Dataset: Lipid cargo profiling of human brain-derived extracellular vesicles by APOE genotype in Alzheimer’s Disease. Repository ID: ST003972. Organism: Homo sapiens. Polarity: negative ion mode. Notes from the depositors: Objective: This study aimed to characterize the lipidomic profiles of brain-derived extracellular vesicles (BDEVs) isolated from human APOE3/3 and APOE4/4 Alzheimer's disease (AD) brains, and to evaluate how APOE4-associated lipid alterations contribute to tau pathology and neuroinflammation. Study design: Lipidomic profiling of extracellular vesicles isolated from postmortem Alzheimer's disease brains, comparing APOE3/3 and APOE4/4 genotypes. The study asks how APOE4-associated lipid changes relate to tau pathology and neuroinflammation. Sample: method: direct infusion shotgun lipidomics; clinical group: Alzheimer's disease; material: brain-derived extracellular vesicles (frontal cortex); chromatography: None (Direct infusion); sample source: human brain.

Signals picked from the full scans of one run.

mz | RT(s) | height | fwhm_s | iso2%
830.521 | 151 | 8.3e4 | 13 | -
960.937 | 151 | 8.0e4 | 10 | -
826.517 | 151 | 7.5e4 | 6 | -
852.576 | 151 | 7.4e4 | 8 | -
858.625 | 151 | 7.3e4 | 6 | -
727.529 | 151 | 7.3e4 | 12 | -
631.509 | 151 | 6.1e4 | 26 | -
821.858 | 151 | 6.0e4 | 8 | -
630.208 | 151 | 5.9e4 | 17 | -
723.479 | 151 | 5.9e4 | 5 | -
830.553 | 151 | 5.8e4 | 4 | -
560.455 | 151 | 5.6e4 | 3 | -
647.466 | 151 | 5.6e4 | 4 | -
610.452 | 151 | 5.5e4 | 5 | -
856.499 | 151 | 5.5e4 | 5 | -
594.342 | 151 | 5.3e4 | 3 | -
754.943 | 151 | 5.1e4 | 10 | -
698.472 | 151 | 5.0e4 | 13 | -
787.856 | 151 | 4.6e4 | 8 | -
754.516 | 151 | 4.4e4 | 4 | -
819.616 | 151 | 4.4e4 | 5 | -
846.504 | 151 | 4.2e4 | 7 | -
844.948 | 151 | 4.1e4 | 3 | -
914.641 | 152 | 1.5e5 | 3 | -
933.536 | 152 | 1.4e5 | 5 | -
973.839 | 152 | 1.4e5 | 7 | -
825.580 | 152 | 1.4e5 | 7 | -
745.504 | 152 | 1.4e5 | 4 | -
892.932 | 152 | 1.4e5 | 3 | -
764.559 | 152 | 1.3e5 | 3 | -
724.487 | 152 | 1.3e5 | 3 | -
862.610 | 152 | 1.3e5 | 5 | -
934.667 | 152 | 1.3e5 | 3 | -
809.517 | 152 | 1.3e5 | 2 | -
877.629 | 152 | 1.3e5 | 3 | -
867.596 | 152 | 1.3e5 | 3 | -
619.417 | 152 | 1.2e5 | 5 | -
889.673 | 152 | 1.2e5 | 14 | -
778.517 | 152 | 1.2e5 | 5 | 52
771.518 | 152 | 1.2e5 | 3 | -
696.607 | 152 | 1.1e5 | 5 | -
913.583 | 152 | 1.1e5 | 5 | -
861.663 | 152 | 1.1e5 | 3 | -
825.549 | 152 | 1.1e5 | 5 | -
602.520 | 152 | 1.1e5 | 12 | -
833.520 | 152 | 1.1e5 | 5 | -
874.609 | 152 | 1.1e5 | 3 | -
708.438 | 152 | 1.1e5 | 4 | -
723.498 | 152 | 1.0e5 | 5 | -
900.625 | 152 | 1.0e5 | 5 | -
817.536 | 152 | 1.0e5 | 9 | -
738.505 | 152 | 1.0e5 | 3 | -
819.519 | 152 | 9.7e4 | 3 | -
604.516 | 152 | 9.0e4 | 14 | -
737.495 | 152 | 8.9e4 | 5 | -
795.519 | 152 | 8.8e4 | 5 | -
752.501 | 152 | 8.8e4 | 3 | -
739.510 | 152 | 8.7e4 | 5 | -
875.679 | 152 | 8.5e4 | 6 | -
917.541 | 152 | 8.4e4 | 3 | -
880.499 | 152 | 8.4e4 | 7 | -
674.268 | 152 | 8.1e4 | 6 | -
940.831 | 152 | 8.1e4 | 3 | -
626.529 | 152 | 8.0e4 | 4 | -
654.561 | 152 | 7.7e4 | 13 | -
558.284 | 152 | 7.5e4 | 3 | -
744.520 | 152 | 7.5e4 | 6 | -
586.316 | 152 | 7.4e4 | 5 | -
757.503 | 152 | 7.4e4 | 10 | -
840.534 | 152 | 7.1e4 | 6 | -
736.488 | 152 | 7.0e4 | 5 | -
795.598 | 152 | 7.0e4 | 7 | -
589.498 | 152 | 6.9e4 | 6 | -
976.931 | 152 | 6.8e4 | 5 | -
934.944 | 152 | 6.8e4 | 3 | -
585.435 | 152 | 6.7e4 | 5 | -
740.538 | 152 | 6.7e4 | 8 | -
620.944 | 152 | 6.6e4 | 5 | -
714.302 | 152 | 6.4e4 | 8 | -
881.520 | 152 | 6.4e4 | 3 | -
681.579 | 152 | 6.3e4 | 17 | -
808.512 | 152 | 6.3e4 | 13 | -
836.621 | 152 | 6.2e4 | 14 | -
830.630 | 152 | 5.3e4 | 9 | -
794.951 | 152 | 4.9e4 | 3 | -
986.938 | 152 | 4.6e4 | 6 | -
658.573 | 152 | 4.1e4 | 6 | -
711.981 | 152 | 1.2e5 | 6 | -
601.461 | 152 | 5.0e4 | 8 | -
632.493 | 152 | 5.0e4 | 6 | -
798.532 | 152 | 4.9e4 | 15 | -
859.935 | 152 | 4.8e4 | 13 | -
781.573 | 152 | 3.9e4 | 3 | -
859.535 | 154 | 1.2e5 | 5 | -
908.926 | 154 | 9.8e4 | 5 | -
737.997 | 154 | 8.3e4 | 11 | -
821.536 | 154 | 8.1e4 | 10 | -
949.530 | 154 | 7.8e4 | 13 | -
800.508 | 154 | 6.5e4 | 8 | -
567.951 | 154 | 5.6e4 | 6 | -
659.551 | 154 | 1.4e5 | 5 | -
774.530 | 154 | 1.4e5 | 3 | -
910.555 | 154 | 1.1e5 | 6 | -
711.480 | 154 | 1.1e5 | 3 | -
958.922 | 154 | 1.1e5 | 2 | -
873.680 | 154 | 1.0e5 | 3 | -
894.626 | 154 | 1.0e5 | 2 | -
772.551 | 154 | 8.9e4 | 2 | -
741.505 | 154 | 8.8e4 | 2 | -
850.648 | 154 | 8.0e4 | 21 | -
653.493 | 154 | 7.2e4 | 5 | -
784.511 | 154 | 6.8e4 | 15 | -
671.595 | 154 | 6.5e4 | 7 | -
853.848 | 154 | 6.0e4 | 15 | -
765.554 | 154 | 5.8e4 | 17 | -
693.446 | 154 | 5.7e4 | 5 | -
652.480 | 154 | 5.3e4 | 4 | -
818.629 | 154 | 4.9e4 | 23 | -
804.956 | 154 | 4.8e4 | 6 | -
793.559 | 154 | 4.6e4 | 4 | -
710.952 | 154 | 4.5e4 | 3 | -
823.565 | 154 | 3.9e4 | 14 | -
617.948 | 155 | 4.5e4 | 5 | -
562.589 | 155 | 3.7e4 | 5 | -
654.949 | 155 | 5.5e4 | 3 | -
862.556 | 156 | 1.2e5 | 2 | -
844.608 | 156 | 1.2e5 | 3 | -
808.528 | 156 | 1.1e5 | 3 | -
739.005 | 156 | 1.0e5 | 7 | -
659.521 | 156 | 1.0e5 | 3 | -
935.671 | 156 | 8.3e4 | 5 | -
818.583 | 156 | 8.1e4 | 9 | -
700.486 | 156 | 6.8e4 | 6 | -
762.507 | 156 | 6.8e4 | 7 | -
919.676 | 156 | 6.0e4 | 5 | -
878.668 | 156 | 5.6e4 | 13 | -
954.844 | 156 | 5.5e4 | 10 | -
556.305 | 156 | 5.5e4 | 14 | -
794.951 | 156 | 5.4e4 | 3 | -
746.511 | 156 | 5.2e4 | 19 | -
624.955 | 156 | 4.8e4 | 2 | -
875.659 | 157 | 1.2e5 | 8 | -
910.555 | 157 | 1.1e5 | 4 | -
847.554 | 157 | 1.1e5 | 2 | -
599.321 | 157 | 1.1e5 | 2 | -
902.606 | 157 | 9.5e4 | 3 | -
875.613 | 157 | 8.1e4 | 11 | -
822.530 | 157 | 8.0e4 | 5 | -
863.614 | 157 | 7.8e4 | 7 | -
760.551 | 157 | 7.8e4 | 8 | -
850.524 | 157 | 7.2e4 | 11 | -
842.549 | 157 | 6.7e4 | 6 | -
564.331 | 157 | 6.5e4 | 7 | -
582.284 | 157 | 5.4e4 | 3 | -
554.955 | 157 | 4.7e4 | 10 | -
754.539 | 159 | 8.8e4 | 9 | -
803.565 | 159 | 8.5e4 | 5 | -
807.503 | 159 | 6.1e4 | 5 | -
628.563 | 159 | 5.5e4 | 12 | -
717.943 | 159 | 5.4e4 | 4 | -
622.373 | 159 | 5.3e4 | 6 | -
827.562 | 159 | 5.3e4 | 4 | -
787.570 | 159 | 5.0e4 | 4 | -
723.480 | 159 | 4.8e4 | 4 | -
617.948 | 159 | 4.6e4 | 2 | -
710.953 | 159 | 4.3e4 | 8 | -
606.890 | 159 | 4.3e4 | 17 | -
575.949 | 159 | 3.6e4 | 4 | -
797.566 | 160 | 1.2e5 | 5 | -
780.570 | 160 | 1.0e5 | 5 | -
826.491 | 160 | 8.5e4 | 5 | -
852.577 | 160 | 6.2e4 | 5 | -
954.929 | 160 | 5.6e4 | 4 | -
634.337 | 160 | 4.5e4 | 6 | -
620.945 | 160 | 3.6e4 | 2 | -
658.572 | 160 | 4.7e4 | 11 | -
672.882 | 160 | 3.5e4 | 6 | -
890.688 | 161 | 3.3e4 | 4 | -
848.654 | 161 | 1.3e5 | 7 | -
769.519 | 161 | 7.4e4 | 3 | -
854.502 | 161 | 6.3e4 | 15 | -
793.559 | 161 | 5.9e4 | 13 | -
851.659 | 161 | 5.8e4 | 12 | -
947.515 | 161 | 5.7e4 | 7 | -
823.531 | 161 | 5.6e4 | 10 | -
866.659 | 161 | 5.6e4 | 21 | -
835.647 | 161 | 5.5e4 | 8 | -
754.517 | 161 | 5.1e4 | 8 | -
686.605 | 161 | 5.0e4 | 12 | -
562.588 | 161 | 4.7e4 | 9 | -
703.507 | 161 | 4.7e4 | 5 | -
892.534 | 161 | 4.6e4 | 5 | -
804.956 | 161 | 4.4e4 | 7 | -
728.496 | 161 | 4.1e4 | 3 | -
937.943 | 161 | 3.8e4 | 8 | -
799.566 | 162 | 4.8e4 | 4 | -
655.564 | 163 | 3.4e4 | 6 | -
623.529 | 163 | 2.9e4 | 3 | -
594.342 | 164 | 2.9e4 | 3 | -
916.521 | 165 | 4.9e4 | 4 | -
